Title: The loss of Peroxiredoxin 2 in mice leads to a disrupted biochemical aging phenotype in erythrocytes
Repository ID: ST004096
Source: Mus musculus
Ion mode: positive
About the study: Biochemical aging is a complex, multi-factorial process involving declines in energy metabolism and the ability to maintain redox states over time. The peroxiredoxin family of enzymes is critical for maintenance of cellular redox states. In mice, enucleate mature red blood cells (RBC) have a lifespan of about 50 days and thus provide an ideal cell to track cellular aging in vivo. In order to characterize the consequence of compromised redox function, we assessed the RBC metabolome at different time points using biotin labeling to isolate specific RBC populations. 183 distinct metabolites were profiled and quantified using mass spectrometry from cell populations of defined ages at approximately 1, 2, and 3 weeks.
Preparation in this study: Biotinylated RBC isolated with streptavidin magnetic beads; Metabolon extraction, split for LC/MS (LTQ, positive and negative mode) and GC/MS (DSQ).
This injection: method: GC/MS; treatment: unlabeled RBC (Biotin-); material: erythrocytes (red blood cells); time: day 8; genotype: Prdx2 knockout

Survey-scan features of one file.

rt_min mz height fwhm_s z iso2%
16.90 163.0 8.5e4 6 - -
16.90 280.3 1.0e5 2 - -
16.90 133.1 3.2e5 18 - -
16.90 146.5 2.4e5 2 - -
16.90 264.6 8.7e4 2 - -
16.91 145.2 7.1e4 3 - -
16.91 414.5 6.7e4 1 - -
16.91 255.2 6.7e4 1 - -
16.92 344.2 8.0e4 3 1 -
16.92 354.5 7.9e4 6 - -
16.92 220.9 2.3e5 1 - -
16.92 222.2 1.0e5 4 - -
16.92 339.4 7.6e4 3 - -
16.92 269.1 9.0e4 3 - -
16.92 189.8 7.3e4 1 - -
16.93 279.6 1.5e5 3 - -
16.93 251.1 1.2e5 3 - -
16.93 117.1 8.9e4 1 - -
16.93 278.4 8.7e4 4 - -
16.93 89.0 7.7e4 2 - -
16.93 118.5 6.9e4 4 - -
16.93 324.2 7.1e4 4 - -
16.94 145.8 1.1e5 2 - -
16.94 146.5 1.7e5 1 - -
16.95 206.0 2.4e5 3 - -
16.95 95.4 8.2e4 4 - -
16.95 253.0 1.1e5 6 - -
16.95 96.9 8.8e4 6 - -
16.95 55.2 8.5e4 3 - -
16.95 239.0 7.7e4 4 - -
16.95 268.1 1.2e5 4 - -
16.95 204.1 9.6e4 2 - -
16.95 329.1 9.6e4 5 - -
16.95 431.2 8.7e4 4 - -
16.96 72.3 3.2e5 2 - -
16.96 219.1 8.6e4 5 - -
16.97 249.1 1.7e5 5 - -
16.97 489.1 1.0e5 1 - -
16.97 163.1 1.0e5 5 - -
16.98 204.4 1.0e5 3 - -
16.98 130.9 7.4e4 2 - -
16.99 190.0 7.9e4 2 - -
16.99 328.1 9.1e4 3 - -
16.99 252.8 8.3e4 2 - -
17.00 179.1 8.9e4 2 - -
17.00 416.0 7.5e4 2 - -
17.00 266.6 1.4e5 2 - -
17.00 205.2 2.3e5 6 - -
17.00 415.1 1.4e5 11 - -
17.00 326.1 1.3e5 2 - -
17.00 222.2 8.7e4 2 - -
17.01 339.2 1.1e5 1 - -
17.01 295.1 9.0e4 2 - -
17.01 285.0 6.7e4 2 1 -
17.02 118.9 1.7e5 1 - -
17.02 339.9 1.3e5 3 - -
17.02 71.1 7.0e4 1 - -
17.02 239.1 7.8e4 3 - -
17.03 96.8 1.4e5 3 - -
17.03 284.1 8.2e4 1 - -
17.03 279.3 7.8e4 1 - -
17.03 323.3 6.7e4 3 - -
17.03 344.0 7.2e4 3 - -
17.04 430.2 1.2e5 2 - -
17.04 401.1 1.2e5 3 - -
17.04 203.5 9.8e4 3 - -
17.04 145.9 9.7e4 3 - -
17.04 399.3 9.2e4 2 - -
17.04 175.9 7.3e4 3 - -
17.04 322.9 6.7e4 1 - -
17.05 203.1 7.3e4 7 - -
17.05 209.9 6.9e4 2 - -
17.06 265.1 2.1e5 3 - -
17.06 145.2 7.3e4 1 - -
17.06 340.3 2.0e5 2 - -
17.06 190.4 1.5e5 1 - -
17.06 119.0 1.2e5 6 - -
17.06 126.2 8.7e4 1 - -
17.06 59.3 7.4e4 1 - -
17.07 117.1 1.0e5 2 - -
17.07 135.1 1.3e5 4 - -
17.07 417.1 8.8e4 1 - -
17.07 354.4 7.4e4 1 - -
17.08 134.1 8.9e4 8 - -
17.08 204.1 9.7e4 4 - -
17.09 51.2 7.2e4 1 - -
17.09 77.0 6.8e4 1 - -
17.09 145.4 8.6e4 2 - -
17.09 103.0 7.5e4 2 - -
17.09 66.3 7.4e4 1 - -
17.10 219.2 8.6e4 5 - -
17.10 176.3 7.8e4 3 - -
17.10 71.7 7.0e4 4 - -
17.10 146.4 1.9e5 4 - -
17.10 190.4 1.2e5 1 - -
17.10 55.2 7.6e4 1 - -
17.10 313.1 6.8e4 1 - -
17.11 204.8 1.7e5 1 - -
17.11 163.0 9.5e4 3 - -
17.11 278.9 7.4e4 4 - -
17.11 84.8 7.0e4 2 - -
17.11 265.9 6.9e4 3 - -
17.12 86.9 8.8e4 3 - -
17.12 210.1 1.3e5 2 - -
17.12 416.2 7.1e4 2 - -
17.12 279.7 1.0e5 3 - -
17.13 284.1 7.3e4 3 - -
17.13 222.2 9.9e4 2 - -
17.13 339.9 9.6e4 3 - -
17.13 311.0 8.2e4 1 - -
17.14 205.2 2.1e5 7 - -
17.14 133.9 8.5e4 1 - -
17.14 71.3 8.8e4 1 - -
17.14 324.0 7.7e4 3 - -
17.14 95.3 7.0e4 2 - -
17.14 134.7 1.0e5 2 - -
17.15 189.1 8.0e4 3 - -
17.15 85.0 7.3e4 2 - -
17.17 134.1 1.3e5 1 - -
17.17 204.2 9.6e4 2 - -
17.17 295.0 9.3e4 1 - -
17.17 270.0 6.7e4 2 - -
17.18 219.0 1.2e5 2 - -
17.18 210.2 8.4e4 2 - -
17.18 250.2 8.4e4 2 - -
17.18 132.1 7.7e4 2 - -
17.18 238.8 7.6e4 1 - -
17.19 195.1 9.8e4 6 - -
17.19 279.1 8.6e4 3 - -
17.19 327.9 1.1e5 1 - -
17.19 324.7 1.5e5 2 - -
17.19 133.7 8.2e4 2 - -
17.20 135.1 1.9e5 3 1 -
17.20 209.9 8.3e4 4 - -
17.20 220.6 1.2e5 1 - -
17.20 118.9 9.1e4 1 - -
17.20 428.7 9.1e4 4 - -
17.21 72.2 2.3e5 8 - -
17.21 311.1 7.6e4 2 - -
17.21 429.2 3.2e5 12 - -
17.22 416.3 1.0e5 2 - -
17.22 223.2 7.9e4 3 - -
17.22 219.2 8.0e4 5 - -
17.22 264.2 7.9e4 1 - -
17.22 339.1 7.3e4 3 - -
17.22 119.1 1.1e5 7 - -
17.22 131.1 8.7e4 4 - -
17.23 266.1 1.0e5 2 - -
17.23 279.9 1.1e5 3 - -
17.23 134.1 7.2e4 2 - -
17.24 176.9 1.5e5 2 - -
17.24 71.2 9.5e4 1 - -
17.25 195.1 9.5e4 5 - -
17.25 345.2 7.6e4 2 - -
17.25 85.1 6.7e4 2 - -
17.25 279.1 9.4e4 2 - -
17.25 102.9 7.9e4 4 - -
17.25 117.1 7.1e4 3 - -
17.26 315.1 6.7e4 3 - -
17.26 71.8 1.0e5 3 - -
17.26 329.0 9.6e4 3 1 26
17.26 132.4 8.8e4 3 - -
17.26 239.2 7.5e4 4 - -
17.27 97.0 1.3e5 3 - -
17.27 239.0 7.2e4 2 - -
17.27 266.1 9.7e4 3 - -
17.27 431.1 9.7e4 5 - -
17.27 189.3 7.1e4 5 - -
17.28 340.2 9.1e4 3 - -
17.28 328.0 9.0e4 4 - -
17.28 145.3 7.8e4 2 - -
17.28 324.0 6.9e4 2 - -
17.28 119.2 1.0e5 3 - -
17.29 145.0 8.1e4 2 - -
17.29 416.9 6.7e4 1 - -
17.29 269.1 1.3e5 2 - -
17.29 190.2 1.2e5 8 - -
17.29 279.4 1.1e5 3 - -
17.29 344.1 9.4e4 3 - -
17.30 210.1 1.1e5 2 - -
17.30 430.2 1.0e5 2 - -
17.30 489.2 8.8e4 4 - -
17.31 204.0 8.8e4 1 - -
17.31 203.4 7.4e4 2 - -
17.31 57.2 7.3e4 10 - -
17.32 265.1 1.9e5 5 - -
17.32 279.8 1.7e5 1 - -
17.32 145.7 8.2e4 3 - -
17.32 354.2 9.8e4 1 - -
17.32 356.2 8.2e4 3 - -
17.32 401.9 7.0e4 1 - -
17.33 324.6 1.2e5 3 - -
17.33 268.2 1.0e5 1 - -
17.33 222.2 8.4e4 3 - -
17.33 69.2 8.8e4 1 - -
17.34 135.1 2.1e5 5 - -
17.34 401.1 9.5e4 12 - -
17.34 357.2 7.6e4 5 - -
17.34 131.0 1.3e5 1 - -
17.34 253.1 1.3e5 3 - -
17.34 326.1 1.1e5 10 - -
17.34 328.0 1.4e5 1 - -
17.34 313.2 8.9e4 1 - -
17.34 250.1 6.9e4 1 - -
17.35 162.8 1.0e5 3 - -
17.35 121.0 9.0e4 1 - -
17.35 295.3 8.1e4 1 - -
17.35 356.0 1.0e5 1 - -
17.36 194.3 9.7e4 3 - -
17.36 96.8 1.1e5 2 - -
17.36 197.1 1.1e5 2 - -
17.37 71.9 1.5e5 1 - -
17.37 103.0 8.5e4 1 - -
17.37 149.0 1.5e5 5 - -
17.37 161.1 8.0e4 1 - -
17.37 340.6 2.2e5 4 - -
17.38 77.1 6.9e4 3 - -
17.38 344.1 6.8e4 4 - -
17.38 402.0 7.8e4 1 - -
17.38 295.0 7.2e4 3 - -
17.39 220.2 7.7e4 2 - -
17.39 97.3 6.8e4 3 - -
17.40 205.6 2.9e5 4 - -
17.40 354.9 1.5e5 1 - -
17.40 310.9 1.0e5 1 - -
17.40 223.0 7.9e4 2 - -
17.41 59.3 8.4e4 1 - -
17.41 114.9 7.5e4 3 - -
17.41 134.1 7.3e4 1 - -
17.41 57.2 9.9e4 7 - -
17.41 339.9 9.6e4 2 - -
17.41 278.7 9.0e4 4 - -
17.41 71.1 8.9e4 8 - -
17.41 310.2 8.6e4 2 - -
17.42 72.1 2.2e5 3 - -
17.42 146.3 1.5e5 3 - -
17.42 132.3 1.2e5 3 - -
17.42 355.9 9.2e4 2 - -
17.42 119.0 1.2e5 8 - -
17.42 103.0 9.4e4 2 - -
17.43 147.7 1.6e5 2 - -
17.43 357.2 6.9e4 6 - -
17.43 249.2 1.3e5 2 - -
17.43 118.8 1.0e5 2 - -
17.43 367.5 6.9e4 1 - -
17.44 430.0 1.4e5 1 - -
17.44 87.1 7.4e4 1 - -
17.44 401.3 6.7e4 3 - -
17.44 430.9 8.1e4 1 - -
17.44 400.7 7.7e4 2 - -
17.44 81.2 6.8e4 3 - -
17.45 204.4 1.3e5 2 - -
17.45 194.1 1.2e5 4 - -
17.45 295.0 7.0e4 1 - -
17.46 251.1 1.3e5 2 - -
17.46 416.1 7.3e4 2 - -
17.46 268.1 8.6e4 6 - -
17.46 252.3 6.8e4 2 - -
17.47 324.4 1.2e5 2 - -
17.47 344.2 7.7e4 2 - -
17.47 222.1 7.1e4 3 - -
17.47 134.2 1.0e5 2 - -
17.47 431.2 6.7e4 6 - -
17.48 399.1 1.0e5 2 - -
17.48 279.4 1.0e5 6 - -
17.48 220.7 1.3e5 2 - -
17.48 284.2 8.4e4 2 - -
17.49 97.0 7.9e4 3 - -
17.49 205.8 2.8e5 1 - -
17.49 264.7 1.0e5 2 - -
17.49 179.2 8.4e4 4 - -
17.49 95.2 7.4e4 3 - -
17.49 324.2 7.2e4 2 - -
17.49 131.3 7.1e4 4 - -
17.49 202.9 6.9e4 3 - -
17.49 165.1 6.8e4 3 - -
17.50 250.1 7.7e4 3 - -
17.50 80.8 7.6e4 1 - -
17.50 117.1 8.5e4 2 - -
17.50 323.1 7.9e4 1 - -
17.50 295.1 7.5e4 1 - -
17.50 220.3 7.0e4 1 - -
17.51 204.7 1.2e5 5 - -
17.51 222.5 9.5e4 1 - -
17.51 254.2 7.6e4 1 - -
17.51 329.1 8.2e4 2 - -
17.51 80.9 8.0e4 1 - -
17.51 250.8 9.3e4 2 - -
17.52 190.4 1.3e5 4 - -
17.53 503.3 8.1e4 1 - -
17.53 313.1 7.4e4 2 - -
17.53 416.0 8.8e4 3 - -
17.54 72.1 2.1e5 2 - -
17.54 340.2 1.7e5 2 - -
17.54 117.0 7.1e4 3 - -
17.54 265.1 2.1e5 6 - -
17.54 96.8 1.0e5 6 - -
17.54 223.1 7.8e4 3 - -
17.54 118.7 6.7e4 1 - -
17.55 294.9 8.6e4 9 - -
17.55 97.1 8.0e4 2 - -
17.55 489.2 7.4e4 2 - -
17.56 278.9 8.0e4 3 - -
17.56 414.1 7.9e4 2 - -
17.56 339.2 1.1e5 3 - -
17.56 133.1 2.8e5 24 - -
17.57 203.2 7.5e4 2 - -
17.58 195.2 8.5e4 3 - -
17.59 205.1 2.4e5 12 - -
17.59 327.9 1.0e5 3 - -
17.59 130.8 6.9e4 2 - -
17.59 326.1 1.2e5 3 - -
17.59 266.1 1.0e5 3 - -
17.59 135.4 9.7e4 4 - -
17.60 220.4 9.1e4 6 - -
17.60 338.8 7.2e4 3 - -
17.60 146.3 1.8e5 1 - -
17.60 115.1 8.5e4 4 - -
17.61 135.1 1.6e5 4 - -
17.61 117.3 8.6e4 2 - -
17.61 203.3 8.7e4 2 - -
17.61 87.2 6.7e4 2 - -
17.61 429.4 1.2e5 2 1 -
17.61 354.5 8.8e4 2 - -
17.61 71.3 7.1e4 2 - -
17.62 269.1 8.9e4 9 - -
17.62 222.1 7.9e4 7 - -
17.62 210.3 7.2e4 2 - -
17.63 72.3 2.6e5 3 - -
17.63 431.1 8.6e4 6 - -
17.63 189.1 9.6e4 1 - -
17.64 340.2 1.4e5 6 - -
17.64 96.5 1.1e5 2 - -
17.64 145.4 9.3e4 2 - -
17.64 252.2 6.7e4 3 - -
17.64 196.1 6.7e4 1 - -
17.65 401.1 1.2e5 3 - -
17.65 354.8 1.1e5 1 - -
17.65 415.3 1.1e5 4 - -
17.65 344.0 7.0e4 2 - -
17.65 205.7 2.3e5 9 - -
17.65 132.1 7.9e4 2 - -
17.65 251.9 7.4e4 1 - -
17.66 249.1 1.7e5 1 - -
17.66 103.2 9.3e4 2 - -
17.66 190.4 1.3e5 3 - -
17.66 326.2 9.4e4 2 - -
17.66 280.2 1.7e5 4 - -
17.66 116.8 8.7e4 2 - -
17.67 223.0 8.7e4 2 - -
17.67 103.0 9.8e4 3 - -
17.68 279.5 1.2e5 3 - -
17.68 178.1 9.2e4 1 - -
17.68 311.1 6.6e4 6 - -
17.68 264.8 1.6e5 4 - -
17.69 429.4 1.2e5 2 - -
17.69 178.9 8.7e4 3 - -
17.69 203.6 7.9e4 2 - -
17.69 284.2 7.1e4 4 - -
17.69 145.1 9.0e4 2 - -
17.69 89.1 8.1e4 5 - -
17.70 251.1 1.1e5 5 - -
17.70 204.4 1.3e5 2 - -
17.70 195.1 9.5e4 4 - -
17.70 490.3 6.7e4 1 - -
17.71 146.3 2.0e5 5 - -
17.71 338.7 6.6e4 2 - -
17.71 72.2 3.0e5 3 - -
17.71 203.2 6.8e4 1 - -
17.72 340.5 2.5e5 2 - -
17.72 415.1 1.3e5 7 - -
17.73 55.1 1.2e5 3 - -
17.73 340.1 1.2e5 7 - -
17.73 269.0 9.5e4 4 - -
17.73 105.1 7.6e4 1 - -
17.73 57.2 9.1e4 6 - -
17.74 222.2 7.9e4 3 - -
17.74 194.1 1.2e5 2 - -
17.74 204.1 1.0e5 3 - -
17.75 179.2 9.2e4 3 - -
17.75 131.0 8.9e4 5 - -
17.76 220.8 1.1e5 2 - -
17.76 161.1 6.9e4 2 - -
17.76 134.8 9.3e4 4 - -
17.76 195.1 7.9e4 2 - -
17.76 489.3 7.0e4 2 1 -
17.77 87.1 7.1e4 2 - -
17.78 190.2 9.1e4 2 - -
17.78 69.0 7.0e4 1 - -
17.78 294.9 6.8e4 2 - -
17.78 96.9 1.2e5 7 - -
17.78 356.2 1.0e5 3 - -
17.78 239.1 7.2e4 4 - -
17.78 223.2 7.2e4 1 - -
17.79 114.8 7.6e4 3 - -
17.79 85.3 7.4e4 2 - -
17.79 429.6 6.9e4 2 - -
17.79 103.0 1.1e5 1 - -
17.79 71.1 9.9e4 2 - -
17.80 71.9 1.9e5 3 - -
